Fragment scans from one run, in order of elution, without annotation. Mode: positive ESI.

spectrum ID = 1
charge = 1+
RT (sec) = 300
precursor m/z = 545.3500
m/z | height
:-: | :-:
527.2870 | 100
485.1660 | 60
487.1263 | 40
450.1099 | 40
518.7985 | 37
509.2047 | 37
277.8835 | 32
394.1507 | 31
528.2416 | 26
460.0140 | 24
517.6554 | 23
342.9910 | 20
482.2023 | 18
506.8537 | 18
503.9909 | 16
489.0778 | 16
486.2096 | 16
371.2555 | 14

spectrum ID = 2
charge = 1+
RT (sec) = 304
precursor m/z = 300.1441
m/z | height
:-: | :-:
283.2234 | 100
282.2018 | 67
244.1230 | 64
240.1096 | 30
229.1710 | 28
281.1983 | 22
258.1972 | 21
269.2972 | 19
154.1252 | 17
200.1174 | 16
241.1740 | 16
170.0875 | 14
253.9610 | 13
212.0945 | 13
255.2970 | 13
172.1487 | 9
164.9496 | 8
83.0990 | 8

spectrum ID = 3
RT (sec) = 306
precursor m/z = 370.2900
m/z | height
:-: | :-:
311.2306 | 100
209.1274 | 19
85.0271 | 16
191.1238 | 13
352.2642 | 7
227.0900 | 4
255.1377 | 4
247.2550 | 4
353.2697 | 3
269.2020 | 3
135.1206 | 3
95.0482 | 3
156.9987 | 3
310.0525 | 2
143.9328 | 2
109.0845 | 2
312.2692 | 1
260.3159 | 1

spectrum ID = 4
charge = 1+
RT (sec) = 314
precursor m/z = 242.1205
m/z | height
:-: | :-:
224.2819 | 100
182.0448 | 37
200.0120 | 24
225.2294 | 22
201.1014 | 14
141.0908 | 14
165.2121 | 13
129.0002 | 11
198.0572 | 9
183.1449 | 9
108.9917 | 8
181.2072 | 8
112.0260 | 8
160.0537 | 6
196.1236 | 6
226.9817 | 6
193.9580 | 6
137.1204 | 6

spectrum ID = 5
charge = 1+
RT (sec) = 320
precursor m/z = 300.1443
m/z | height
:-: | :-:
282.2766 | 100
283.2251 | 48
240.2926 | 25
139.0556 | 24
259.1205 | 19
168.1222 | 17
271.1514 | 16
158.9448 | 11
268.3003 | 9
214.9108 | 9
185.0865 | 9
265.1860 | 9
225.1455 | 8
174.0385 | 6
253.8652 | 6
170.0907 | 6
270.2475 | 6
200.9318 | 4

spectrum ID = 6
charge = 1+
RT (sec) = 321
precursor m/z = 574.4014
m/z | height
:-: | :-:
407.7889 | 100
417.7845 | 40
485.8953 | 22
318.8561 | 20
534.7850 | 14
184.0735 | 12
389.7755 | 11
328.8521 | 11
306.0339 | 9
316.8599 | 9
405.7900 | 8
326.8534 | 8
138.9932 | 6
377.7422 | 5
483.9012 | 5
367.7484 | 5
406.7950 | 4
140.9915 | 4

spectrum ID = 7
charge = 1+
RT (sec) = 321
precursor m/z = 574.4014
m/z | height
:-: | :-:
556.3817 | 100
557.2874 | 66
555.4127 | 22
516.3722 | 19
417.1817 | 19
546.8573 | 16
487.1805 | 16
547.8134 | 13
455.2092 | 13
538.4008 | 12
514.4581 | 12
511.1336 | 10
536.5321 | 10
527.3030 | 10
374.2392 | 9
472.8108 | 8
488.8216 | 8
515.4331 | 8

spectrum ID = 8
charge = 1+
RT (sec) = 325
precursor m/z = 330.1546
m/z | height
:-: | :-:
207.0698 | 100
268.2537 | 74
186.0775 | 42
313.3248 | 25
302.8002 | 21
272.1915 | 20
269.2785 | 20
312.2489 | 19
311.3063 | 10
314.1021 | 10
320.9430 | 9
145.0808 | 7
73.0644 | 7
187.1930 | 7
244.9021 | 6
271.0791 | 5
301.3741 | 4
293.9659 | 4

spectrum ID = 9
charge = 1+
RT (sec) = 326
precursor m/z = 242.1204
m/z | height
:-: | :-:
224.1129 | 100
182.0883 | 50
183.0261 | 18
149.9241 | 13
201.0604 | 13
214.2260 | 13
200.1101 | 12
222.9511 | 11
128.0369 | 11
205.1484 | 9
152.9446 | 8
135.0832 | 7
195.0312 | 6
164.1726 | 6
80.9509 | 5
115.0576 | 5
169.1274 | 5
213.1371 | 4

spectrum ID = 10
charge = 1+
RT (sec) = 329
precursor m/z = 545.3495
m/z | height
:-: | :-:
527.4514 | 100
485.3859 | 34
509.3947 | 23
507.0401 | 22
528.2327 | 21
498.7415 | 20
486.4528 | 18
373.1669 | 14
309.2034 | 14
189.0095 | 11
487.1985 | 10
277.9754 | 10
504.1727 | 10
167.1067 | 9
165.1698 | 9
482.9189 | 9
206.9381 | 8
357.1095 | 8

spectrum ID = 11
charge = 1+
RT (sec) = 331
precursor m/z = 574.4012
m/z | height
:-: | :-:
407.7892 | 100
417.7855 | 42
318.8550 | 15
534.7841 | 14
485.9026 | 13
306.0337 | 9
328.8515 | 9
138.9923 | 8
389.7814 | 8
405.7888 | 8
455.1886 | 8
316.8569 | 7
377.7401 | 7
184.0745 | 7
122.0202 | 5
480.8349 | 5
376.7180 | 5
246.8166 | 5

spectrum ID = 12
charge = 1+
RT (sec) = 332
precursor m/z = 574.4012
m/z | height
:-: | :-:
556.3828 | 100
555.4266 | 76
557.3539 | 75
487.3759 | 24
377.2600 | 22
538.3034 | 18
533.0621 | 17
444.1807 | 16
530.2319 | 15
536.3954 | 14
481.1018 | 14
458.3772 | 13
516.1739 | 13
472.9591 | 13
515.1681 | 12
455.1859 | 12
277.2684 | 12
400.8607 | 12

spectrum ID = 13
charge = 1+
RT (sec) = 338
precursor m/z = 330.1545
m/z | height
:-: | :-:
207.1353 | 100
268.1931 | 42
185.9729 | 28
313.1171 | 18
311.2441 | 17
272.1401 | 15
269.2731 | 13
145.1590 | 12
312.1541 | 11
302.8992 | 10
258.0284 | 7
271.1252 | 7
165.1477 | 7
320.8811 | 5
294.1898 | 5
187.0392 | 4
245.0670 | 3
242.0788 | 3

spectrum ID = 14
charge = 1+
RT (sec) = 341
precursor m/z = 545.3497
m/z | height
:-: | :-:
527.3691 | 100
528.4230 | 70
184.0677 | 55
517.6992 | 35
439.2736 | 30
185.0926 | 30
469.2270 | 30
356.2990 | 25
163.0480 | 21
481.2736 | 20
409.0334 | 18
487.0113 | 17
526.5275 | 17
441.3609 | 15
277.1068 | 15
457.1021 | 15
460.1263 | 14
187.1343 | 14

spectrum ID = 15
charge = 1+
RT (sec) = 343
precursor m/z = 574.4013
m/z | height
:-: | :-:
407.7881 | 100
417.7826 | 53
485.9000 | 22
306.0345 | 17
318.8596 | 16
328.8499 | 14
455.1906 | 13
377.1988 | 13
326.8581 | 12
534.7849 | 11
320.7135 | 10
316.8559 | 10
405.7944 | 10
509.4226 | 9
262.2056 | 9
216.0790 | 8
488.9203 | 8
469.7065 | 8

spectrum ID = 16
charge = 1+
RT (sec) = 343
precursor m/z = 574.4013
m/z | height
:-: | :-:
556.3524 | 100
555.3895 | 63
557.4009 | 57
487.2604 | 44
538.4026 | 37
530.2271 | 29
455.2394 | 27
489.3184 | 26
520.2375 | 21
444.1033 | 20
377.3459 | 16
515.3246 | 14
514.0717 | 14
516.2607 | 14
541.3026 | 13
376.7249 | 13
485.6785 | 13
473.3470 | 13

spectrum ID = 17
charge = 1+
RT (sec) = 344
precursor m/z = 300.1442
m/z | height
:-: | :-:
282.1702 | 100
283.1967 | 82
258.1667 | 28
264.3277 | 25
240.0293 | 15
241.1814 | 13
254.2110 | 12
218.9425 | 11
212.1628 | 11
225.1696 | 10
226.8838 | 9
242.0772 | 9
158.8045 | 9
160.1803 | 8
272.0163 | 7
179.0953 | 6
257.1297 | 5
265.2317 | 5

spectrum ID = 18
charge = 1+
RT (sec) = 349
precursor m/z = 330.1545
m/z | height
:-: | :-:
313.1504 | 100
207.0789 | 50
268.2231 | 35
269.1776 | 20
186.1226 | 16
312.1538 | 13
320.9415 | 5
272.1527 | 4
303.0517 | 4
288.8981 | 4
295.1175 | 3
145.0063 | 3
302.2469 | 3
311.1636 | 3
254.0009 | 3
173.1205 | 2
271.2021 | 2
282.3373 | 2

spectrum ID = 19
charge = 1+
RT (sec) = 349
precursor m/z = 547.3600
m/z | height
:-: | :-:
277.9528 | 100
227.9254 | 90
229.9244 | 64
407.7877 | 60
496.7223 | 55
457.8184 | 41
237.9223 | 41
279.9500 | 39
133.0853 | 38
239.9210 | 31
284.8713 | 29
506.7087 | 26
380.0775 | 24
189.0194 | 22
247.9031 | 18
496.8405 | 17
313.1663 | 16
95.0689 | 16

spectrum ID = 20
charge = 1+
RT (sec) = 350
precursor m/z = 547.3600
m/z | height
:-: | :-:
530.3552 | 100
529.4270 | 57
538.2717 | 50
487.2434 | 34
475.4568 | 20
511.3630 | 19
528.7853 | 16
539.0060 | 16
512.3300 | 14
489.1907 | 10
413.3144 | 8
459.2056 | 8
285.2871 | 7
278.0358 | 7
455.2331 | 6
488.1604 | 6
305.0177 | 5
532.3167 | 5

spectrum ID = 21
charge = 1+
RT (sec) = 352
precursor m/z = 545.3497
m/z | height
:-: | :-:
527.3680 | 100
526.3152 | 53
369.1869 | 37
184.1035 | 31
481.2722 | 24
433.3790 | 18
460.1095 | 17
417.2359 | 16
528.3588 | 16
510.6048 | 14
205.1808 | 13
503.8656 | 13
373.1970 | 12
430.2710 | 11
408.3606 | 11
186.0934 | 11
402.3861 | 9
451.2793 | 7

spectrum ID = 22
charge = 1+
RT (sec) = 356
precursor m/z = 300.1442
m/z | height
:-: | :-:
283.1699 | 100
282.1698 | 77
200.0494 | 19
99.0243 | 12
243.1172 | 12
114.9656 | 8
254.1175 | 8
240.9315 | 7
199.2150 | 7
258.0276 | 6
264.2707 | 6
265.1335 | 6
281.1617 | 5
110.9948 | 5
175.0400 | 5
245.0833 | 4
170.1785 | 4
224.9924 | 3

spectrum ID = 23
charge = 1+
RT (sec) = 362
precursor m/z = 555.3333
m/z | height
:-: | :-:
537.1730 | 100
538.2397 | 63
487.2310 | 39
445.3376 | 22
546.8125 | 18
423.1699 | 16
313.3076 | 16
495.1887 | 15
523.4096 | 14
455.4459 | 11
470.1135 | 10
488.0219 | 10
122.9561 | 10
533.0472 | 9
513.4305 | 9
441.1753 | 8
452.2763 | 8
514.2407 | 8

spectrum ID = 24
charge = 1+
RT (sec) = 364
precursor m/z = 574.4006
m/z | height
:-: | :-:
555.3715 | 100
487.2288 | 96
539.1332 | 82
556.4279 | 77
455.2212 | 51
501.5854 | 44
557.1662 | 43
565.7889 | 37
514.0035 | 34
177.0931 | 33
537.5505 | 31
447.9093 | 29
510.6837 | 28
547.7531 | 28
460.3617 | 27
515.3848 | 26
497.4595 | 24
519.5650 | 23

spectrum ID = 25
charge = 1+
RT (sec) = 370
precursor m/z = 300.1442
m/z | height
:-: | :-:
282.2328 | 100
283.1698 | 71
168.0289 | 24
264.2604 | 24
258.3268 | 18
254.0590 | 17
175.0114 | 14
265.1698 | 11
242.2783 | 11
218.2382 | 11
207.0663 | 10
197.9897 | 10
276.9771 | 9
211.1887 | 9
284.0409 | 8
223.0692 | 8
97.0159 | 7
246.1924 | 7

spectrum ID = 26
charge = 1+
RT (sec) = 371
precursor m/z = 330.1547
m/z | height
:-: | :-:
207.0330 | 100
268.2205 | 78
313.1967 | 54
269.2545 | 27
185.9862 | 27
312.2237 | 22
311.2763 | 11
145.0994 | 10
272.1902 | 8
271.1417 | 7
254.2197 | 7
253.1295 | 7
172.0176 | 6
289.1031 | 5
302.8651 | 5
165.0820 | 5
255.0438 | 5
230.1292 | 5

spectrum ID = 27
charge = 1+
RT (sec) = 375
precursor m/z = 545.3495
m/z | height
:-: | :-:
527.3125 | 100
184.0524 | 42
485.2453 | 19
526.5226 | 11
185.0533 | 10
484.0945 | 8
443.2182 | 7
532.4868 | 7
528.4135 | 7
487.2861 | 6
509.3911 | 6
507.1856 | 5
501.2039 | 5
486.4734 | 4
415.3723 | 4
471.1714 | 4
489.2327 | 4
510.3056 | 4

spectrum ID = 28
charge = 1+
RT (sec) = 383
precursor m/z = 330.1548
m/z | height
:-: | :-:
207.1666 | 100
268.2464 | 59
313.2509 | 54
269.2776 | 26
186.1145 | 22
312.2608 | 17
272.1905 | 15
311.2517 | 11
145.0152 | 9
254.0534 | 8
302.7045 | 8
179.1437 | 6
124.1154 | 5
271.2489 | 5
270.2754 | 5
255.2555 | 5
165.1862 | 4
99.0776 | 3

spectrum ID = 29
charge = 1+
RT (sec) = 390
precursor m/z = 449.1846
m/z | height
:-: | :-:
243.0190 | 100
417.1567 | 34
431.3996 | 22
146.9651 | 12
413.3497 | 7
430.3553 | 6
165.0233 | 5
389.2660 | 4
440.4265 | 4
361.1269 | 3
213.0158 | 3
313.3431 | 3
151.0312 | 3
412.3781 | 2
305.2841 | 2
403.3159 | 2
117.0437 | 2
370.9642 | 2

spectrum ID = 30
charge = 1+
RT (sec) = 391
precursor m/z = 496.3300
m/z | height
:-: | :-:
478.3019 | 100
477.3095 | 58
184.0471 | 32
185.0423 | 14
104.0433 | 11
186.0318 | 7
476.3576 | 6
105.0450 | 4
479.3881 | 2

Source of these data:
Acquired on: LTQ Velos ETD
Run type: pooled QC
Method: LC-MS/MS lipidomics positive mode
Title: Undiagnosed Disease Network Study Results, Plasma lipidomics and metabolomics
